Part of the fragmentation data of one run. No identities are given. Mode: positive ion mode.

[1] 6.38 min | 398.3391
{"peak_list": [[113.9631, 0.09], [115.9598, 0.83], [116.9650, 0.07], [133.9689, 0.45], [325.9856, 0.17], [335.9885, 0.14], [336.9818, 0.12], [345.9933, 0.09], [346.9885, 0.30], [356.9951, 0.50], [357.9998, 0.12], [366.0020, 0.09], [366.9966, 1.00], [367.9996, 0.26], [376.0066, 0.10], [377.0007, 0.76], [378.0050, 0.16], [393.9673, 0.07]]}

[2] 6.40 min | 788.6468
{"peak_list": [[124.9979, 0.07], [125.0821, 0.03], [184.0730, 1.00], [185.0768, 0.10], [205.9552, 0.03], [269.9433, 0.03], [311.9535, 0.03], [393.9673, 0.02], [434.3116, 0.03], [455.9907, 0.02], [540.0151, 0.02], [622.0234, 0.04], [711.9133, 0.03], [727.9363, 0.04], [729.9398, 0.04], [760.3759, 0.03], [785.6357, 0.05], [786.6334, 0.03]]}

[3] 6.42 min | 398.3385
{"peak_list": [[113.9643, 0.12], [115.9584, 0.90], [133.9699, 0.47], [184.0769, 0.08], [229.9210, 0.13], [245.9343, 0.10], [247.9262, 0.08], [335.9840, 0.10], [336.9860, 0.12], [346.9917, 0.28], [347.9937, 0.08], [356.9967, 0.57], [357.9912, 0.09], [366.9975, 0.94], [367.9953, 0.26], [376.0052, 0.11], [377.0019, 1.00], [378.0017, 0.35]]}

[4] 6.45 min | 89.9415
{"peak_list": [[77.9994, 0.25], [78.9993, 0.01], [82.9976, 0.06], [83.9964, 0.02], [86.0061, 0.01], [86.0626, 0.01], [87.0046, 1.00], [87.0383, 0.01], [87.1091, 0.01], [88.0050, 0.04]]}

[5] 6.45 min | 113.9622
{"peak_list": [[74.9414, 0.01], [81.9948, 0.01], [88.9513, 0.01], [89.9485, 0.01], [90.9477, 0.50], [99.9523, 0.01], [100.9431, 0.21], [108.9578, 0.09], [113.9632, 1.00]]}

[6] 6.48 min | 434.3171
{"peak_list": [[125.0078, 0.09], [170.9157, 0.08], [180.9652, 0.07], [184.0728, 0.50], [185.0775, 0.08], [237.9915, 0.16], [256.0024, 0.40], [262.2509, 0.11], [263.2560, 0.08], [264.2666, 0.40], [323.1876, 0.07], [334.7941, 0.07], [347.1843, 0.07], [370.2033, 0.08], [424.2975, 0.26], [424.7911, 0.18], [425.3014, 1.00], [425.8030, 0.35]]}

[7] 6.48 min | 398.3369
{"peak_list": [[74.9333, 0.10], [113.9635, 0.11], [115.9584, 1.00], [133.9692, 0.46], [229.9178, 0.11], [247.9305, 0.09], [325.9840, 0.10], [345.9957, 0.15], [346.9883, 0.19], [355.9915, 0.09], [356.9947, 0.48], [357.9948, 0.17], [358.9901, 0.09], [365.9994, 0.11], [366.9984, 0.93], [367.9957, 0.25], [377.0019, 0.74], [377.9990, 0.24]]}

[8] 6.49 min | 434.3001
{"peak_list": [[170.9122, 0.05], [184.0723, 0.07], [191.9024, 0.03], [196.9337, 0.04], [211.9790, 0.04], [237.9937, 0.06], [256.0032, 0.20], [264.2690, 0.10], [265.2769, 0.03], [315.1758, 0.03], [390.0103, 0.02], [424.2957, 0.11], [424.3321, 0.05], [424.7933, 0.12], [425.3035, 0.65], [425.8011, 0.18], [426.3042, 0.09], [434.3051, 1.00]]}

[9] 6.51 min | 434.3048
{"peak_list": [[121.1005, 0.03], [148.0143, 0.02], [184.0739, 0.20], [237.9973, 0.09], [256.0051, 0.07], [264.2725, 0.07], [265.2747, 0.05], [274.0129, 0.03], [293.1850, 0.03], [293.6773, 0.03], [329.1763, 0.03], [424.2956, 0.08], [424.7962, 0.14], [425.3008, 0.43], [425.8037, 0.19], [426.3032, 0.09], [426.7907, 0.03], [434.3053, 1.00]]}

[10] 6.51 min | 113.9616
{"peak_list": [[90.9479, 0.39], [91.9479, 0.02], [94.9447, 0.01], [100.0069, 0.01], [100.9432, 0.25], [100.9976, 0.01], [103.9441, 0.01], [108.9569, 0.04], [109.0074, 0.01], [113.9636, 1.00]]}

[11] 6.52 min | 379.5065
{"peak_list": [[111.9661, 0.15], [115.9576, 1.00], [117.9606, 0.19], [133.9696, 0.48], [184.0740, 0.15], [185.9524, 0.10], [204.9745, 0.12], [335.9948, 0.14], [336.9921, 0.13], [346.0047, 0.10], [346.9943, 0.46], [347.9872, 0.13], [348.9899, 0.15], [355.9944, 0.11], [356.9960, 0.35], [357.9901, 0.16], [366.9975, 0.39], [377.9963, 0.14]]}

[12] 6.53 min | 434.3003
{"peak_list": [[94.0549, 0.07], [170.9165, 0.10], [180.9063, 0.08], [184.0718, 0.26], [196.9309, 0.09], [214.9391, 0.09], [237.9953, 0.17], [256.0017, 0.39], [262.2521, 0.09], [264.2645, 0.29], [294.1516, 0.07], [424.2953, 0.23], [424.7935, 0.11], [425.3020, 0.76], [425.8012, 0.32], [426.3012, 0.08], [426.8084, 0.09], [434.3038, 1.00]]}

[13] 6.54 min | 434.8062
{"peak_list": [[81.0706, 0.05], [184.0769, 0.11], [214.9414, 0.06], [237.9912, 0.11], [256.0010, 0.19], [257.0042, 0.05], [264.2689, 0.11], [274.0074, 0.08], [302.6916, 0.05], [347.1966, 0.04], [424.2903, 0.21], [424.7920, 0.09], [425.3008, 0.98], [425.8024, 0.51], [426.3018, 0.11], [426.8062, 0.09], [433.3011, 0.14], [434.8070, 1.00]]}

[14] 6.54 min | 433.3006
{"peak_list": [[86.0955, 0.09], [94.0718, 0.10], [111.0784, 0.13], [124.9994, 0.12], [133.9563, 0.09], [184.0724, 0.30], [206.9236, 0.10], [214.9356, 0.18], [237.9897, 0.17], [256.0014, 0.77], [264.2666, 0.56], [424.2948, 0.42], [425.2990, 1.00], [425.8036, 0.59], [426.0161, 0.10], [426.3007, 0.14], [426.8078, 0.11], [433.2951, 0.42]]}

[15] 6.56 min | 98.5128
{"peak_list": [[78.0009, 0.20], [87.0039, 1.00], [89.9397, 0.04], [96.0095, 0.29]]}

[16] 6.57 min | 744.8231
{"peak_list": [[161.0007, 0.10], [166.0667, 0.11], [196.9309, 0.09], [256.0082, 0.14], [365.1330, 0.12], [401.0655, 0.09], [425.3004, 0.13], [433.7997, 0.22], [434.3072, 1.00], [434.7994, 0.28], [435.3092, 0.34], [435.7959, 0.09], [621.8192, 0.11], [622.0215, 0.12], [661.9922, 0.09], [683.2818, 0.12], [689.6274, 0.10], [704.8990, 0.09]]}

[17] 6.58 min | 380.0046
{"peak_list": [[115.9583, 1.00], [117.9624, 0.12], [133.9667, 0.52], [248.9180, 0.09], [297.1103, 0.14], [325.9835, 0.12], [326.9825, 0.19], [335.9924, 0.12], [346.9900, 0.39], [347.9647, 0.10], [349.9536, 0.09], [356.9973, 0.36], [357.9946, 0.20], [358.2132, 0.12], [367.0026, 0.33], [367.9956, 0.13], [377.0145, 0.12], [377.9601, 0.10]]}

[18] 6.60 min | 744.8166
{"peak_list": [[177.1278, 0.10], [184.0703, 0.12], [237.9902, 0.25], [240.0029, 0.09], [255.9975, 0.26], [264.2664, 0.12], [347.1416, 0.11], [414.0695, 0.10], [425.2957, 0.22], [425.7967, 0.09], [433.2970, 0.20], [433.7903, 0.15], [434.3049, 1.00], [434.8062, 0.27], [435.3086, 0.15], [558.0140, 0.10], [606.5413, 0.12], [622.0201, 0.21]]}

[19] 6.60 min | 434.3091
{"peak_list": [[86.0958, 0.08], [125.0023, 0.05], [184.0745, 0.18], [206.9210, 0.05], [237.9957, 0.10], [256.0019, 0.16], [264.2654, 0.23], [265.2658, 0.04], [361.1871, 0.04], [423.7990, 0.05], [424.2938, 0.27], [424.7912, 0.14], [425.3007, 0.78], [425.8028, 0.32], [426.3029, 0.07], [426.8037, 0.06], [431.1918, 0.04], [434.3041, 1.00]]}

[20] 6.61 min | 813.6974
{"peak_list": [[86.0937, 0.01], [124.9982, 0.04], [184.0731, 1.00], [185.0759, 0.08], [811.6656, 0.06], [813.6860, 0.34]]}

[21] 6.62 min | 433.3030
{"peak_list": [[81.0696, 0.09], [124.9989, 0.11], [184.0733, 0.39], [185.0733, 0.07], [237.9931, 0.35], [256.0042, 0.34], [264.2630, 0.26], [274.0224, 0.08], [339.2199, 0.11], [347.1669, 0.10], [351.1820, 0.07], [393.9344, 0.07], [424.2903, 0.48], [424.7960, 0.19], [425.2992, 1.00], [425.7971, 0.50], [426.2950, 0.19], [433.3011, 0.33]]}

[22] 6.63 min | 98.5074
{"peak_list": [[77.9978, 0.05], [82.9998, 0.07], [87.0049, 1.00], [88.0030, 0.13], [95.0113, 0.05]]}

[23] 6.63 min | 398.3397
{"peak_list": [[113.9634, 0.09], [115.9589, 0.77], [133.9687, 0.46], [229.9209, 0.09], [295.9751, 0.07], [325.9894, 0.15], [335.9900, 0.15], [336.9936, 0.07], [346.9895, 0.17], [347.9907, 0.09], [356.9939, 0.67], [357.9940, 0.20], [365.9981, 0.07], [366.9978, 1.00], [368.0001, 0.21], [373.9684, 0.09], [377.0025, 0.89], [378.0027, 0.26]]}

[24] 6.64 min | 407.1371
{"peak_list": [[83.0850, 0.11], [184.0724, 1.00], [206.9410, 0.08], [209.9417, 0.10], [222.9136, 0.10], [226.9437, 0.16], [229.9145, 0.08], [264.2662, 0.50], [265.2675, 0.10], [293.0290, 0.15], [311.0366, 0.21], [349.2879, 0.12], [379.1454, 0.18], [394.7249, 0.08], [398.3417, 0.16], [398.8368, 0.11], [399.3434, 0.13], [407.1331, 0.23]]}

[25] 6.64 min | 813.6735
{"peak_list": [[86.0949, 0.02], [124.9994, 0.03], [184.0729, 1.00], [185.0760, 0.06], [186.0802, 0.01], [461.7701, 0.01], [479.2375, 0.01], [811.6688, 0.04], [813.6821, 0.24]]}

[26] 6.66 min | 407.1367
{"peak_list": [[86.0955, 0.16], [184.0732, 1.00], [208.9386, 0.38], [212.9348, 0.15], [226.9463, 0.59], [238.8963, 0.17], [242.9413, 0.30], [244.9587, 0.14], [262.2519, 0.17], [264.2664, 0.39], [295.0456, 0.27], [329.0551, 0.23], [379.1431, 0.18], [381.1382, 0.17], [398.3394, 0.16], [398.8372, 0.21], [405.1418, 0.16], [407.1369, 0.67]]}

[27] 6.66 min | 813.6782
{"peak_list": [[86.0971, 0.01], [124.9990, 0.06], [184.0726, 1.00], [185.0775, 0.06], [186.0781, 0.01], [811.6707, 0.04], [813.6827, 0.21]]}

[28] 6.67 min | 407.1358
{"peak_list": [[184.0726, 1.00], [194.9149, 0.10], [208.9369, 0.41], [218.9332, 0.13], [220.9232, 0.12], [226.9474, 0.19], [240.9319, 0.09], [242.9425, 0.11], [244.9456, 0.10], [264.2699, 0.50], [265.2437, 0.11], [265.2759, 0.14], [275.0189, 0.21], [293.0332, 0.12], [295.0497, 0.10], [311.0468, 0.10], [379.1413, 0.11], [407.1345, 0.87]]}

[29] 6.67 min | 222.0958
{"peak_list": [[75.0266, 0.34], [90.9451, 0.25], [113.9620, 0.77], [113.9887, 0.21], [121.0139, 0.28], [125.9911, 0.22], [126.9927, 0.46], [134.9924, 0.21], [137.0080, 0.57], [153.0032, 0.37], [163.1122, 0.29], [166.9396, 0.21], [168.0345, 0.22], [168.9257, 0.26], [169.0418, 0.96], [171.0129, 0.31], [199.0817, 0.22], [211.0883, 1.00]]}

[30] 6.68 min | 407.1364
{"peak_list": [[102.9421, 0.05], [134.9679, 0.09], [184.0725, 1.00], [208.9359, 0.10], [222.9208, 0.09], [224.9295, 0.09], [226.9433, 0.13], [264.2697, 0.45], [275.0165, 0.06], [293.0325, 0.06], [295.0453, 0.10], [329.0533, 0.08], [349.2831, 0.09], [356.2140, 0.06], [357.9934, 0.06], [386.0144, 0.06], [398.3438, 0.14], [407.1349, 0.41]]}

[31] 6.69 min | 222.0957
{"peak_list": [[90.9463, 0.20], [113.9625, 0.22], [114.9943, 0.19], [126.9928, 0.19], [133.9953, 0.19], [134.9875, 0.23], [135.9998, 0.31], [138.0000, 0.50], [141.9616, 0.26], [142.0003, 0.23], [159.9718, 0.29], [160.0348, 0.33], [163.1131, 0.22], [169.0371, 0.41], [176.9363, 0.23], [200.9721, 0.34], [211.0892, 1.00], [212.0840, 0.21]]}

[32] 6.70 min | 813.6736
{"peak_list": [[124.9992, 0.03], [184.0726, 1.00], [185.0764, 0.03], [811.6602, 0.06], [813.6830, 0.40]]}

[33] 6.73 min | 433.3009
{"peak_list": [[81.0694, 0.11], [95.0841, 0.12], [184.0719, 0.39], [196.9310, 0.21], [214.9410, 0.15], [237.9886, 0.27], [240.0086, 0.11], [256.0031, 0.66], [262.2475, 0.11], [264.2688, 0.28], [265.2733, 0.10], [424.3063, 0.40], [424.7975, 0.34], [425.3009, 1.00], [425.8016, 0.63], [426.2992, 0.20], [427.3031, 0.11], [433.3029, 0.25]]}

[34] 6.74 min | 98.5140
{"peak_list": [[77.0011, 0.12], [78.0002, 0.19], [82.9972, 0.09], [83.9955, 0.07], [87.0054, 1.00], [88.0110, 0.12], [89.0021, 0.08], [90.9439, 0.12], [95.0087, 0.12], [96.0090, 0.49]]}

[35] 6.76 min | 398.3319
{"peak_list": [[74.9331, 0.14], [113.9636, 0.16], [115.9586, 0.98], [133.9696, 0.62], [184.0723, 0.12], [229.9204, 0.10], [245.9379, 0.13], [246.9254, 0.12], [325.9834, 0.14], [335.9909, 0.12], [336.9857, 0.10], [346.9911, 0.25], [356.9952, 0.62], [357.9973, 0.19], [366.9996, 1.00], [367.9992, 0.31], [377.0007, 0.76], [378.0062, 0.29]]}

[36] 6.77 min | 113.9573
{"peak_list": [[81.9942, 0.03], [89.9679, 0.03], [90.9481, 1.00], [91.9454, 0.05], [100.8992, 0.02], [100.9427, 0.57], [101.9448, 0.02], [108.9574, 0.05]]}

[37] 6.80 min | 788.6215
{"peak_list": [[124.9996, 0.04], [184.0725, 1.00], [185.0798, 0.04], [212.9165, 0.01], [447.0797, 0.01], [465.3057, 0.01], [505.9016, 0.01], [539.9984, 0.01], [606.4810, 0.01], [671.7867, 0.01], [726.2225, 0.02], [729.9513, 0.02], [745.1560, 0.01], [785.6056, 0.03], [785.6548, 0.06], [786.6389, 0.03], [786.6560, 0.03], [788.6135, 0.26]]}

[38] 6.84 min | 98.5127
{"peak_list": [[77.9986, 0.14], [79.0014, 0.04], [86.0046, 0.06], [87.0048, 1.00], [88.0101, 0.06], [89.0023, 0.04], [90.9392, 0.03], [96.0093, 0.11]]}

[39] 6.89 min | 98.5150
{"peak_list": [[77.9989, 0.12], [79.0008, 0.02], [80.0026, 0.03], [81.9985, 0.02], [82.9940, 0.04], [86.9625, 0.02], [87.0041, 1.00], [88.0054, 0.03], [88.9527, 0.03], [90.9486, 0.03], [91.0077, 0.01], [91.9477, 0.02], [96.0087, 0.33], [97.0097, 0.09]]}

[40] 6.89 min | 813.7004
{"peak_list": [[125.0001, 0.04], [184.0731, 1.00], [185.0768, 0.05], [186.0761, 0.01], [811.6641, 0.03]]}

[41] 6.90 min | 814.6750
{"peak_list": [[124.9978, 0.04], [184.0729, 1.00], [185.0756, 0.05], [484.2711, 0.01], [811.6699, 0.06], [812.6685, 0.04]]}

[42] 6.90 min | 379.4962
{"peak_list": [[74.9321, 0.11], [115.9585, 1.00], [133.9704, 0.48], [187.9538, 0.12], [232.8952, 0.07], [247.9075, 0.07], [247.9324, 0.10], [266.8811, 0.10], [293.9692, 0.14], [307.9742, 0.09], [325.9818, 0.08], [327.9881, 0.09], [331.9555, 0.08], [345.9908, 0.10], [347.0061, 0.12], [356.9600, 0.08], [356.9923, 0.30], [368.0089, 0.07]]}

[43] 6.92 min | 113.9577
{"peak_list": [[89.9599, 0.01], [90.9474, 1.00], [100.9432, 0.46], [101.0136, 0.01], [101.9422, 0.02], [104.0085, 0.02], [108.9557, 0.10], [111.0110, 0.02]]}

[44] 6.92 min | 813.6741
{"peak_list": [[86.0964, 0.01], [124.9984, 0.03], [184.0729, 1.00], [185.0781, 0.06], [811.6708, 0.05], [813.6849, 0.25]]}

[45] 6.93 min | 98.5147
{"peak_list": [[74.9351, 0.07], [78.0005, 0.14], [79.9970, 0.05], [86.0036, 0.09], [87.0038, 1.00], [89.9380, 0.08], [95.9850, 0.06], [96.0095, 0.44]]}

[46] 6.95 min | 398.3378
{"peak_list": [[115.9594, 0.75], [133.9689, 0.44], [184.0734, 0.11], [247.9313, 0.18], [315.9822, 0.09], [325.9810, 0.08], [335.9876, 0.10], [336.9907, 0.13], [346.9930, 0.20], [356.9928, 0.60], [357.9957, 0.14], [366.9995, 1.00], [367.9961, 0.29], [373.9597, 0.11], [376.0055, 0.09], [376.9998, 0.68], [378.0037, 0.16], [393.9681, 0.10]]}

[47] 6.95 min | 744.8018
{"peak_list": [[156.9841, 0.23], [184.0724, 0.25], [201.1673, 0.15], [256.0020, 0.13], [262.2523, 0.13], [424.2984, 0.15], [425.8039, 0.23], [433.2911, 0.17], [433.8022, 0.15], [434.3050, 1.00], [434.8080, 0.75], [435.3120, 0.30], [444.3149, 0.19], [602.0330, 0.12], [605.5449, 0.13], [606.5622, 0.18], [622.0209, 0.33], [703.5190, 0.13]]}

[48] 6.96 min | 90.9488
{"peak_list": [[77.9969, 0.10], [78.9897, 0.07], [79.9976, 0.07], [87.0033, 0.51], [88.0035, 1.00], [89.0038, 0.23], [90.9485, 0.10]]}

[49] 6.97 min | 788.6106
{"peak_list": [[123.9507, 0.01], [124.9986, 0.02], [173.1281, 0.01], [184.0726, 1.00], [185.0538, 0.01], [185.0784, 0.06], [209.0011, 0.01], [268.8149, 0.01], [434.8172, 0.01], [441.7933, 0.01], [524.3669, 0.01], [622.0284, 0.03], [711.9138, 0.02], [729.9362, 0.02], [785.6586, 0.11], [786.6067, 0.03], [786.6563, 0.06], [788.6142, 0.29]]}

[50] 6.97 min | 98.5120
{"peak_list": [[77.9995, 0.31], [79.0011, 0.19], [79.9986, 0.08], [82.9967, 0.12], [86.0057, 0.07], [87.0034, 1.00], [88.0051, 0.09], [88.9478, 0.07], [90.0094, 0.10], [95.0123, 0.11], [96.0111, 0.36], [97.0099, 0.38]]}

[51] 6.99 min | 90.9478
{"peak_list": [[78.9981, 0.39], [79.9977, 0.17], [83.9930, 0.10], [87.0055, 1.00], [88.0041, 0.94], [88.9991, 0.30]]}

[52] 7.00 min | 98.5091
{"peak_list": [[76.9993, 0.01], [77.9983, 0.10], [79.0004, 0.02], [82.9978, 0.05], [85.0214, 0.02], [86.0066, 0.07], [87.0040, 1.00], [88.0054, 0.05], [89.0856, 0.02], [91.0790, 0.03], [91.9566, 0.02], [95.0118, 0.05], [96.0090, 0.44], [97.0088, 0.09]]}

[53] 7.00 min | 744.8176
{"peak_list": [[184.0751, 0.31], [237.9785, 0.14], [253.1081, 0.10], [256.0010, 0.18], [408.0822, 0.09], [426.3019, 0.12], [433.3000, 0.29], [433.7943, 0.12], [433.8186, 0.14], [434.3030, 1.00], [434.8019, 0.63], [435.3164, 0.19], [435.8071, 0.09], [458.7070, 0.09], [492.7901, 0.11], [605.5352, 0.10], [622.0324, 0.17], [689.8461, 0.10]]}

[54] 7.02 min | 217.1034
{"peak_list": [[132.9642, 0.11], [133.9254, 0.33], [135.9156, 0.04], [136.8413, 0.05], [151.9390, 0.19], [153.9370, 0.09], [164.9884, 0.11], [174.9794, 0.04], [175.9544, 0.08], [176.9446, 0.04], [179.0462, 0.07], [192.9578, 0.09], [193.9429, 0.06], [204.0531, 0.05], [207.9563, 0.08], [217.1057, 1.00]]}

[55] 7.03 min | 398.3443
{"peak_list": [[74.9333, 0.11], [115.9593, 0.98], [131.9730, 0.09], [133.9700, 0.66], [184.0738, 0.12], [229.9207, 0.18], [243.9356, 0.12], [245.9370, 0.12], [247.9322, 0.12], [264.2693, 0.13], [336.9924, 0.15], [346.9913, 0.17], [356.9952, 0.56], [357.9961, 0.22], [366.9975, 0.83], [367.9978, 0.25], [377.0005, 1.00], [378.0032, 0.31]]}

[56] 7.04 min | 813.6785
{"peak_list": [[86.0957, 0.02], [125.0000, 0.05], [184.0725, 1.00], [185.0774, 0.06], [186.0790, 0.02], [811.6672, 0.07], [813.6845, 0.42]]}

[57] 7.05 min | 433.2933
{"peak_list": [[86.0979, 0.06], [184.0741, 0.27], [188.9211, 0.07], [196.9325, 0.09], [206.9227, 0.06], [214.9388, 0.09], [237.9910, 0.21], [254.0081, 0.07], [256.0023, 0.30], [262.2514, 0.07], [264.2683, 0.40], [265.2718, 0.10], [424.3006, 0.20], [424.7953, 0.09], [425.2978, 1.00], [425.8002, 0.41], [426.3011, 0.11], [433.2969, 0.26]]}

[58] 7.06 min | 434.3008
{"peak_list": [[178.9170, 0.03], [184.0712, 0.10], [214.9429, 0.04], [237.9927, 0.10], [256.0012, 0.13], [264.2692, 0.08], [265.2704, 0.03], [295.1453, 0.02], [414.2965, 0.03], [423.2906, 0.02], [424.2870, 0.08], [424.7993, 0.12], [425.3005, 0.52], [425.8004, 0.37], [426.3042, 0.08], [426.8034, 0.05], [427.2947, 0.03], [434.3053, 1.00]]}

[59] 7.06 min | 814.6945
{"peak_list": [[86.0947, 0.01], [124.9995, 0.03], [184.0731, 1.00], [185.0758, 0.05], [811.6725, 0.04], [812.6735, 0.02], [814.6901, 0.11]]}

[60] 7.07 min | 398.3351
{"peak_list": [[115.9598, 0.90], [133.9695, 0.70], [151.9783, 0.10], [184.0710, 0.19], [247.9302, 0.09], [325.9912, 0.13], [326.9870, 0.09], [335.9868, 0.13], [345.9907, 0.10], [346.9947, 0.33], [347.9928, 0.10], [356.9935, 0.67], [357.9937, 0.22], [365.9991, 0.09], [366.9987, 0.91], [367.9934, 0.16], [377.0013, 1.00], [378.0020, 0.17]]}

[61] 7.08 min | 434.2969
{"peak_list": [[170.9133, 0.12], [178.9220, 0.08], [184.0732, 0.73], [185.0721, 0.08], [196.9277, 0.14], [214.9381, 0.09], [237.9931, 0.34], [256.0037, 0.79], [264.2693, 0.62], [265.2744, 0.16], [274.0082, 0.11], [424.2953, 0.20], [424.8007, 0.17], [425.3003, 1.00], [425.7991, 0.56], [426.3070, 0.20], [426.8166, 0.07], [427.8430, 0.09]]}

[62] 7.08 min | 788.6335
{"peak_list": [[125.0043, 0.02], [166.0650, 0.01], [184.0732, 1.00], [185.0745, 0.09], [186.0812, 0.02], [433.3019, 0.02], [434.3024, 0.02], [540.0087, 0.02], [644.0146, 0.01], [709.9212, 0.01], [711.9408, 0.01], [724.9847, 0.01], [729.2960, 0.01], [729.9366, 0.05], [785.5217, 0.01], [785.6475, 0.07], [786.6162, 0.02], [786.6664, 0.05]]}

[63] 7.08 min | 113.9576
{"peak_list": [[85.9419, 0.02], [90.0002, 0.02], [90.9475, 1.00], [91.0009, 0.02], [91.9516, 0.02], [99.0071, 0.02], [100.9435, 0.29], [101.0069, 0.03], [102.9929, 0.01], [108.9600, 0.10], [111.0141, 0.02]]}

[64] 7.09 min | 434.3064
{"peak_list": [[86.0956, 0.02], [170.9143, 0.02], [184.0719, 0.13], [214.9395, 0.03], [237.9933, 0.09], [256.0025, 0.13], [264.2699, 0.12], [265.2719, 0.03], [274.0160, 0.03], [414.2851, 0.02], [424.2932, 0.16], [424.7934, 0.07], [425.2989, 0.47], [425.8040, 0.24], [426.3003, 0.08], [432.3025, 0.03], [432.7995, 0.03], [434.3053, 1.00]]}

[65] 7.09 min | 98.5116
{"peak_list": [[77.9988, 0.34], [86.0055, 0.08], [87.0042, 1.00], [88.0023, 0.09], [90.9442, 0.07], [96.0099, 0.27], [97.0079, 0.06]]}

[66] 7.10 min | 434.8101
{"peak_list": [[86.0956, 0.07], [184.0729, 0.17], [196.9310, 0.06], [214.9382, 0.06], [237.9912, 0.17], [254.0036, 0.04], [256.0016, 0.19], [262.2565, 0.05], [264.2689, 0.23], [361.1807, 0.04], [414.2874, 0.06], [424.2946, 0.35], [424.7950, 0.18], [425.3006, 1.00], [425.8013, 0.45], [426.3022, 0.24], [433.2997, 0.30], [434.8072, 0.87]]}

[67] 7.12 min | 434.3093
{"peak_list": [[83.0850, 0.02], [86.0972, 0.03], [170.9131, 0.02], [184.0718, 0.12], [214.9400, 0.03], [237.9934, 0.06], [238.9939, 0.02], [254.0060, 0.02], [256.0017, 0.11], [264.2690, 0.11], [265.2685, 0.02], [423.7852, 0.02], [424.2936, 0.12], [424.7947, 0.08], [425.2998, 0.50], [425.7997, 0.28], [426.3046, 0.11], [434.3059, 1.00]]}

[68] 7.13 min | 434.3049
{"peak_list": [[86.0954, 0.03], [170.9107, 0.03], [184.0726, 0.26], [185.0714, 0.03], [196.9281, 0.04], [206.9229, 0.03], [214.9395, 0.04], [237.9903, 0.10], [256.0012, 0.18], [257.0087, 0.03], [264.2685, 0.15], [265.2703, 0.03], [424.2910, 0.14], [424.7961, 0.15], [425.2999, 0.70], [425.8003, 0.33], [426.3058, 0.10], [434.3044, 1.00]]}

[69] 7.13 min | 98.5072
{"peak_list": [[77.9993, 0.10], [78.9992, 0.09], [81.9399, 0.09], [83.9951, 0.09], [86.0077, 0.10], [87.0038, 1.00], [88.0054, 0.09], [90.9486, 0.13], [95.9926, 0.07], [96.0088, 0.40], [97.0055, 0.05]]}

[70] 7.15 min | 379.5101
{"peak_list": [[92.9398, 0.20], [113.9639, 0.52], [115.9588, 1.00], [133.9694, 0.48], [184.0685, 0.19], [247.9348, 0.22], [252.9292, 0.24], [315.9854, 0.22], [325.9952, 0.48], [336.9826, 0.39], [346.9897, 0.71], [349.1404, 0.24], [357.0002, 0.52], [358.0002, 0.21], [366.9966, 0.69], [367.9953, 0.29], [376.9958, 0.33], [378.0016, 0.31]]}

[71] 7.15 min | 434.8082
{"peak_list": [[107.0841, 0.07], [184.0721, 0.29], [185.0708, 0.06], [196.9245, 0.12], [237.9906, 0.20], [256.0035, 0.47], [262.2550, 0.13], [264.2698, 0.53], [265.2716, 0.07], [274.0106, 0.09], [424.2960, 0.25], [424.7938, 0.10], [425.3023, 0.98], [425.8012, 0.49], [426.3040, 0.15], [426.8139, 0.07], [433.3009, 0.15], [434.8078, 1.00]]}

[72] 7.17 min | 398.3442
{"peak_list": [[74.9333, 0.09], [113.9640, 0.10], [115.9590, 0.94], [133.9698, 0.51], [151.9750, 0.09], [184.0721, 0.17], [247.9310, 0.10], [254.9311, 0.07], [326.9863, 0.11], [336.9896, 0.09], [346.9901, 0.35], [356.9950, 0.67], [357.9929, 0.13], [366.9988, 1.00], [367.9982, 0.21], [376.9990, 0.77], [378.0018, 0.19], [393.9662, 0.09]]}

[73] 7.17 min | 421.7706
{"peak_list": [[124.9999, 0.24], [163.0165, 0.41], [184.0715, 0.50], [248.2452, 0.22], [255.0673, 0.26], [256.0028, 0.53], [329.1761, 0.23], [337.1929, 0.42], [339.1941, 0.25], [347.1814, 0.26], [355.1882, 0.71], [356.2137, 0.45], [357.2017, 0.36], [375.2285, 0.27], [402.2771, 0.22], [411.2861, 1.00], [411.7786, 0.41], [412.2954, 0.36]]}

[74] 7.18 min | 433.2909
{"peak_list": [[178.9167, 0.09], [184.0731, 0.25], [196.9304, 0.18], [206.9235, 0.09], [211.9760, 0.09], [214.9414, 0.20], [237.9926, 0.23], [238.9950, 0.10], [256.0021, 0.70], [257.0095, 0.07], [264.2692, 0.34], [274.0152, 0.13], [424.2913, 0.30], [424.7942, 0.14], [425.2998, 1.00], [425.8001, 0.45], [426.3043, 0.14], [426.7958, 0.12]]}
